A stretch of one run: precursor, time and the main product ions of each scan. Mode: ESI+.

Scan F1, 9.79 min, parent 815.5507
86.0970 17
124.9978 15
146.9814 14
184.0707 999
185.0736 54
186.0758 14
207.9966 26
226.9492 25
628.5303 14
629.5361 11
811.5968 14
812.5108 14
812.5915 16
813.6777 25
815.5507 283

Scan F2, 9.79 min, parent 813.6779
86.0973 13
124.9998 11
146.9797 62
164.0059 11
184.0712 999
185.0757 66
186.0743 14
207.9952 45
226.9501 22
605.5449 23
606.5493 13
627.5274 39
628.5234 24
751.5141 29
752.5266 13
810.5026 13
810.5903 48
811.4969 14
811.5931 28
811.6564 13
813.6786 20

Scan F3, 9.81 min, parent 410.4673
184.0697 197
264.2664 59
265.2672 39
410.4668 999

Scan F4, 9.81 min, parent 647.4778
158.9645 36
335.2179 98
391.2416 49
644.0974 111
644.4252 197
644.7583 126
645.0848 65
645.4561 31
647.4786 999

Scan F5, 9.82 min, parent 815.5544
125.0004 22
158.9607 12
164.0037 13
184.0713 999
185.0752 70
186.0797 14
207.9961 33
226.9509 30
605.5407 12
606.5502 11
627.5150 12
628.5291 13
811.5803 10
812.5139 25
812.6041 12
813.5150 16
813.6048 10
813.6743 32
815.5509 386

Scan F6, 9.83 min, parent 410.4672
184.0711 111
242.2859 29
410.4676 999

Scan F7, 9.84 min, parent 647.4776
158.9627 44
226.9494 124
313.2733 41
335.2134 112
391.2349 39
644.0923 50
644.4251 107
644.7592 49
647.4779 999

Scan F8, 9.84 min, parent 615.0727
90.9779 59
158.9642 49
216.9216 88
226.9506 84
282.2796 65
283.2789 105
310.3021 50
311.3105 94
612.8876 45
613.1315 52
613.4372 52
615.0729 999

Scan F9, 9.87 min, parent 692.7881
158.9631 117
184.0703 991
185.0745 117
216.9210 208
218.9181 95
226.9488 575
352.8975 81
362.9220 65
692.7835 999

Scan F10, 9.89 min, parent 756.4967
90.9757 46
146.9816 54
158.9621 50
184.0707 999
185.0730 51
216.9179 51
226.9479 138
265.9569 41
352.8939 50
619.4682 48
754.5333 64
756.4963 642

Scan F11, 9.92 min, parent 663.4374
90.9769 96
158.9615 141
216.9204 46
226.9475 265
252.8709 65
320.8575 97
660.4195 60
661.4209 46
661.4617 42
663.4352 999

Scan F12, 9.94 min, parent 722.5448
85.9155 14
90.9762 15
158.9624 21
184.0717 117
216.9187 29
226.9475 49
243.9476 13
265.9611 20
540.4594 11
664.4412 12
676.4339 9
719.4434 11
720.4778 10
720.6003 10
722.5484 999

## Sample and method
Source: Mus musculus
Mass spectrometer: impact
Preparation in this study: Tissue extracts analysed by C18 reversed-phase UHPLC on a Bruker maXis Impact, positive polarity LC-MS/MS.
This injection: material: uterus; method: C18 RP-UHPLC positive maXis Impact
